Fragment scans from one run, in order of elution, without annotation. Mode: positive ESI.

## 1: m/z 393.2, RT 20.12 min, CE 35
strong (>30%): 344.3 361.1 375.2
medium (5-30%): 186.1 208.1 343.5 357.2
weak (<5%): 122.2 154.1 376.3

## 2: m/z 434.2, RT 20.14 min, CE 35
strong (>30%): 273.0 309.0 310.1 417.0
medium (5-30%): 129.0 164.1 165.0 227.2 255.0 274.0 303.2 389.2 416.2 418.0

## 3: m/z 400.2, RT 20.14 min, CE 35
strong (>30%): 251.0 259.1 294.9
medium (5-30%): 145.1 163.0 217.0 241.2 277.0 381.3 382.1 382.8
weak (<5%): 127.0 258.5 347.0

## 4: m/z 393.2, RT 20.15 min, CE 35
strong (>30%): 344.1 361.1 375.1
medium (5-30%): 186.1 208.2 343.2 357.2 376.2
weak (<5%): 122.0 154.2

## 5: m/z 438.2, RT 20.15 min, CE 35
strong (>30%): 318.1 393.1 420.1
medium (5-30%): 282.2 293.2 300.1 317.2 324.2 342.1 366.2 372.1 384.2 392.1 402.1

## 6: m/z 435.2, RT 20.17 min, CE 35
strong (>30%): 272.8 309.0 416.9
medium (5-30%): 129.1 151.1 164.0 165.0 249.1 254.8 310.1 381.1 399.1 418.0
weak (<5%): 288.1

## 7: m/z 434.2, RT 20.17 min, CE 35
strong (>30%): 273.0 309.1 416.8
medium (5-30%): 129.0 147.0 164.1 175.1 209.1 254.3 255.1 308.5 371.3 372.4 388.3

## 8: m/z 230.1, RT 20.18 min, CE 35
strong (>30%): 83.0 130.0 212.0
medium (5-30%): 84.0 102.1

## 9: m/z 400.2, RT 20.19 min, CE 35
strong (>30%): 251.1 259.0 295.0
medium (5-30%): 145.0 162.9 240.9 250.4 276.9 346.6 368.1 381.7 382.3 383.0 383.9

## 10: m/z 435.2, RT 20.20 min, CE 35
strong (>30%): 151.2 209.2 227.2 309.0 310.1 372.2 389.0 416.4 417.2
medium (5-30%): 210.3 249.1 273.2 371.3 399.2

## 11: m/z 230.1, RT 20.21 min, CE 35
strong (>30%): 83.0 130.0 212.0
medium (5-30%): 84.0 102.1

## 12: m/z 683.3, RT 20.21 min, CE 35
strong (>30%): 633.2 651.2 665.2
medium (5-30%): 303.3 313.2 321.1 345.1 615.2 629.4 647.3
weak (<5%): 512.2 607.4 646.6

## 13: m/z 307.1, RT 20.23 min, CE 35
strong (>30%): 289.1
medium (5-30%): 261.1 290.1
weak (<5%): 175.1 245.2

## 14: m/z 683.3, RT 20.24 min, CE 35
strong (>30%): 633.2 651.2 665.3
medium (5-30%): 303.3 313.2 321.2 345.1 607.3 615.3 629.4 646.4 647.2 664.7
weak (<5%): 363.2

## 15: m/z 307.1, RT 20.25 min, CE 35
strong (>30%): 290.1
medium (5-30%): 262.1
weak (<5%): 176.2

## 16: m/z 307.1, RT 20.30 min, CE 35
strong (>30%): 289.1
medium (5-30%): 261.2
weak (<5%): 175.1 203.1

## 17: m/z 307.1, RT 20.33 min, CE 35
strong (>30%): 289.0
medium (5-30%): 261.1
weak (<5%): 175.2 245.2

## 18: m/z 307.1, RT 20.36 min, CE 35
strong (>30%): 289.0
medium (5-30%): 261.1
weak (<5%): 175.1 203.2

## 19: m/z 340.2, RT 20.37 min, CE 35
strong (>30%): 304.9
medium (5-30%): 231.0 248.9 287.1
weak (<5%): 105.1 127.0

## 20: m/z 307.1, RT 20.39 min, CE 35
strong (>30%): 289.1
medium (5-30%): 261.1
weak (<5%): 175.1 203.1

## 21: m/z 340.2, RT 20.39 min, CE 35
strong (>30%): 304.9
medium (5-30%): 231.1 249.0 287.0
weak (<5%): 105.0 127.0

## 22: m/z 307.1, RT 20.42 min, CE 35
strong (>30%): 289.1
medium (5-30%): 261.1
weak (<5%): 175.1

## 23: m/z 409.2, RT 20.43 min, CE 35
strong (>30%): 203.1 365.3
medium (5-30%): 185.2 229.2 230.1 247.2 319.2 345.3 346.2 349.2 363.6 390.6 391.3 393.3

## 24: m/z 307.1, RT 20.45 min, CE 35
strong (>30%): 289.1
medium (5-30%): 261.2
weak (<5%): 175.2

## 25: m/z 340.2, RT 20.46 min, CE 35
strong (>30%): 304.9
medium (5-30%): 231.0 248.5 249.1 287.0
weak (<5%): 127.1 322.3

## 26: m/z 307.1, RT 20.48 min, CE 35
strong (>30%): 261.2 289.0
medium (5-30%): 262.2 290.0
weak (<5%): 175.1 203.2

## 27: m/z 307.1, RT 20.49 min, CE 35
strong (>30%): 290.1
medium (5-30%): 262.1
weak (<5%): 261.3

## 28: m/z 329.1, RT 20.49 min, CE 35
strong (>30%): 285.2

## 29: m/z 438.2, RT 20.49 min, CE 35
strong (>30%): 361.2
medium (5-30%): 393.1

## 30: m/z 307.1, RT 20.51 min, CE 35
strong (>30%): 289.1
medium (5-30%): 261.1 290.1
weak (<5%): 175.2 245.2 262.1

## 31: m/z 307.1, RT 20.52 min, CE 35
strong (>30%): 290.1
medium (5-30%): 262.0

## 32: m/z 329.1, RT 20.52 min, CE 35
strong (>30%): 285.1

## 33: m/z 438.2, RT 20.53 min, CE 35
strong (>30%): 361.1
medium (5-30%): 393.0
weak (<5%): 392.1

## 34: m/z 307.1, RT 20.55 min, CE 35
strong (>30%): 290.1
medium (5-30%): 262.2
weak (<5%): 261.3

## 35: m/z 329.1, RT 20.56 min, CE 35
strong (>30%): 285.2

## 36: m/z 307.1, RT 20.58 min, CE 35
strong (>30%): 261.1 289.1
medium (5-30%): 290.1
weak (<5%): 175.1 262.1

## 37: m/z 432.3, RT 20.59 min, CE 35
strong (>30%): 207.1 225.1 386.9 415.3
medium (5-30%): 149.2 189.2 368.4 369.0 386.3 414.4
weak (<5%): 224.3 311.2

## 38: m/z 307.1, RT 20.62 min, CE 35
strong (>30%): 289.1
medium (5-30%): 261.1
weak (<5%): 175.3 203.1

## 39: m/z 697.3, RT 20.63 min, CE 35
strong (>30%): 301.3 319.2 337.1 363.3 679.3
medium (5-30%): 259.2 327.3 331.3 344.0 345.3 361.1 665.2 678.5 680.2

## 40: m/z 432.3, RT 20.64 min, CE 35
strong (>30%): 207.2 224.9 369.1 386.9 415.3
medium (5-30%): 189.2 351.2 367.7 368.5 386.2 400.3 414.2 422.5 423.3

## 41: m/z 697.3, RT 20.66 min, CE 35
strong (>30%): 301.3 319.3 337.1 363.2 679.3
medium (5-30%): 259.2 327.2 331.1 344.1 345.2 361.2 647.2 661.3 665.3

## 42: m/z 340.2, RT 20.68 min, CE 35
strong (>30%): 249.0 322.7
medium (5-30%): 231.0
weak (<5%): 304.8

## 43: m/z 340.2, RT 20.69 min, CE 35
strong (>30%): 249.0 322.7
medium (5-30%): 231.1 321.4

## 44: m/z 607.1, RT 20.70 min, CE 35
strong (>30%): 255.2
medium (5-30%): 431.2
weak (<5%): 560.9

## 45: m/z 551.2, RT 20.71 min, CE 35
strong (>30%): 303.2
medium (5-30%): 261.2 286.2 515.2 533.2
weak (<5%): 393.2

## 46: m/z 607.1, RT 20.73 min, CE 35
strong (>30%): 255.2
medium (5-30%): 256.2 431.1
weak (<5%): 560.1

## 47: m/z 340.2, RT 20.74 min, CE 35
strong (>30%): 249.0
medium (5-30%): 231.1 322.7

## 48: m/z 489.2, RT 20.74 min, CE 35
strong (>30%): 471.2
medium (5-30%): 241.2
weak (<5%): 223.1 309.3

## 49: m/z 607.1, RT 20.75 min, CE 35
strong (>30%): 255.2
medium (5-30%): 256.2 431.2

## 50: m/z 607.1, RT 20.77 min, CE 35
strong (>30%): 255.2
medium (5-30%): 431.1

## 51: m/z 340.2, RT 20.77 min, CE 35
strong (>30%): 249.0
medium (5-30%): 231.1 322.7

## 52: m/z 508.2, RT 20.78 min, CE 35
strong (>30%): 191.2 192.2 208.2 438.3 456.2 490.2 491.2
medium (5-30%): 207.2 420.1 437.5 454.8 463.3 465.4 492.2

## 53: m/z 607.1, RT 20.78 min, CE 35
strong (>30%): 255.2
medium (5-30%): 256.2 431.1
weak (<5%): 432.2

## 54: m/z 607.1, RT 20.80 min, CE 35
strong (>30%): 255.1
medium (5-30%): 431.2

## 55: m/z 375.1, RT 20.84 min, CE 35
strong (>30%): 199.0
medium (5-30%): 241.1 299.3 329.3 339.3 356.4 357.2
weak (<5%): 163.0 271.2 295.1

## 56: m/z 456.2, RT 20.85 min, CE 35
strong (>30%): 315.3 428.3 439.2
medium (5-30%): 411.3
weak (<5%): 438.1

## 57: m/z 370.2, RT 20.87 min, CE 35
strong (>30%): 335.1 352.8
medium (5-30%): 177.1 323.2 324.1 351.9
weak (<5%): 207.2 233.1 325.3 351.2

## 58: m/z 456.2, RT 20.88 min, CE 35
strong (>30%): 315.3 428.3 439.2
medium (5-30%): 411.3

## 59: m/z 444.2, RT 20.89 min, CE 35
strong (>30%): 426.5
medium (5-30%): 264.5 265.1 273.0 309.0 361.2 365.8 397.9 399.2 412.2 427.6 428.5 434.7 435.6

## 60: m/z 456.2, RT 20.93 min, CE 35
strong (>30%): 315.3 428.3 439.2
medium (5-30%): 411.3 438.1
weak (<5%): 410.1

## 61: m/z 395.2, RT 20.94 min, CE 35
strong (>30%): 249.0 377.0
medium (5-30%): 129.0 230.9 289.1 341.1 351.3 358.5 359.1 363.2 376.2
weak (<5%): 266.8 349.2 350.3

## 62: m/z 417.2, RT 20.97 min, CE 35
strong (>30%): 289.2 373.3
medium (5-30%): 227.2 245.2 331.3 399.2
weak (<5%): 169.2 371.2

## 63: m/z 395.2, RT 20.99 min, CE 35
strong (>30%): 289.1
medium (5-30%): 245.1 351.2 377.1
weak (<5%): 248.9 363.2

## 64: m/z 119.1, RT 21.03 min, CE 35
strong (>30%): 63.0
medium (5-30%): 69.0 91.1 98.3 100.9 107.3 110.0 119.1
weak (<5%): 60.1 73.1

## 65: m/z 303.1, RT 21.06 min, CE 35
strong (>30%): 285.2
medium (5-30%): 178.8 185.1 200.1 207.9 243.3 257.2 259.2 261.2 282.3 284.5 286.1 287.6 294.0

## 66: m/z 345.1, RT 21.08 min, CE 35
strong (>30%): 206.1
medium (5-30%): 140.1 204.1 207.1 313.2
weak (<5%): 327.2

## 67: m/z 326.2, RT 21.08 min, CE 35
strong (>30%): 119.0 280.2 281.1 307.5 308.2 310.0 316.9
medium (5-30%): 264.3 266.1 282.2 291.2 305.3 306.3 309.0

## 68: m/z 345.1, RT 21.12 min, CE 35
strong (>30%): 206.1
medium (5-30%): 140.1 204.1 207.1 313.2
weak (<5%): 327.1

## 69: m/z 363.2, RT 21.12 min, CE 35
strong (>30%): 331.2 345.2
medium (5-30%): 127.1 156.2 187.0 208.2 251.2 260.1 261.1 271.3 288.8
weak (<5%): 317.2 327.4 353.9

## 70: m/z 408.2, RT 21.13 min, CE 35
strong (>30%): 345.2 362.8
weak (<5%): 361.9 390.2

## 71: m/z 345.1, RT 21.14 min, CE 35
strong (>30%): 206.1 207.1
medium (5-30%): 140.1 141.1 204.2 205.4 313.2 314.2 328.3

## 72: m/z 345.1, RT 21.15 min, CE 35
strong (>30%): 206.1
medium (5-30%): 140.1 204.1 207.1 313.1
weak (<5%): 327.3

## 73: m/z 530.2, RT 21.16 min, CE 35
strong (>30%): 512.2
medium (5-30%): 480.2 498.4
weak (<5%): 497.4

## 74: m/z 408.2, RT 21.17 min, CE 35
strong (>30%): 345.1 362.9
medium (5-30%): 362.2
weak (<5%): 390.1

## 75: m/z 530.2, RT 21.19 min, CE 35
strong (>30%): 512.1
medium (5-30%): 480.2 498.3

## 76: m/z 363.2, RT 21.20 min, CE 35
strong (>30%): 331.3 345.2
medium (5-30%): 127.1 156.1 208.1 251.3 303.1 317.2 319.2 344.5 346.2
weak (<5%): 289.1 327.2 354.1

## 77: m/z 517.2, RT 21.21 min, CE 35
strong (>30%): 385.3
medium (5-30%): 223.2 311.1 473.4 485.1 499.3
weak (<5%): 355.1 471.2 472.5 481.0 498.3 507.7

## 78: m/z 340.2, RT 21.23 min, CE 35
strong (>30%): 231.0 305.0
medium (5-30%): 249.1 287.1 316.2
weak (<5%): 105.0 127.1 248.4 322.3

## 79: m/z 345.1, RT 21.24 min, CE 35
strong (>30%): 206.1 301.2
medium (5-30%): 140.2 204.2 313.2 327.2
weak (<5%): 259.2

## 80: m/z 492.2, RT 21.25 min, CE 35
strong (>30%): 175.1 191.3 474.1
medium (5-30%): 171.2 173.2 209.1 291.1 324.3 360.3 446.4 447.3 448.4 460.2 475.3

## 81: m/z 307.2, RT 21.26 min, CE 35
strong (>30%): 109.1 145.0
medium (5-30%): 127.0 274.2 288.1 289.2
weak (<5%): 243.1 261.1

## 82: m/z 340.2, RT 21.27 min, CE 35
strong (>30%): 231.1 304.9
medium (5-30%): 249.2 287.0 316.2
weak (<5%): 105.0 127.1 248.5

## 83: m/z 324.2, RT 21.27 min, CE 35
strong (>30%): 292.2 296.2 306.3 307.0
medium (5-30%): 145.2 166.1 177.2 208.1 278.1 279.2 291.5 295.2 305.6 308.4

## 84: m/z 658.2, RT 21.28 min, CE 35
strong (>30%): 355.2 543.3 592.9 622.7
medium (5-30%): 337.3 446.9 542.5 592.2 604.8 621.4 622.1 626.3 639.5 640.4

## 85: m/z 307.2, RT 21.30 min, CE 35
strong (>30%): 109.1 145.0
medium (5-30%): 127.0 289.2
weak (<5%): 274.3 288.2

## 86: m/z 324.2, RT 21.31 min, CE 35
strong (>30%): 292.2 296.2 305.5 306.1 306.9
medium (5-30%): 145.1 261.1 278.2 279.2 295.5 315.1
weak (<5%): 166.2 282.2 309.4

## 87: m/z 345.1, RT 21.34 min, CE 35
strong (>30%): 206.1 301.2
medium (5-30%): 140.1 204.3 313.3
weak (<5%): 259.2 327.2

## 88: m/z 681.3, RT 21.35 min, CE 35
strong (>30%): 645.2 663.3
medium (5-30%): 301.3 319.2 337.1 631.1
weak (<5%): 644.6 649.4

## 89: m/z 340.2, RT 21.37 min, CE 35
strong (>30%): 231.0 305.0
medium (5-30%): 249.0 287.1 304.4
weak (<5%): 105.1 127.1 306.1

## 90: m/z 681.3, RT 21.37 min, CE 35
strong (>30%): 645.2 663.3
medium (5-30%): 301.3 319.2 337.1 631.1
weak (<5%): 259.2 649.4

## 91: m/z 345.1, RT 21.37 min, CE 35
strong (>30%): 206.1 301.2
medium (5-30%): 140.1 204.2 259.2 313.2
weak (<5%): 327.3

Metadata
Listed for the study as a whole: Medicago truncatula, blank sample
Acquired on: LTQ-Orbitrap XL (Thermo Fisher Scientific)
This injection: treatment: Unlabeled; tissue: shoot; organism: Medicago truncatula
Data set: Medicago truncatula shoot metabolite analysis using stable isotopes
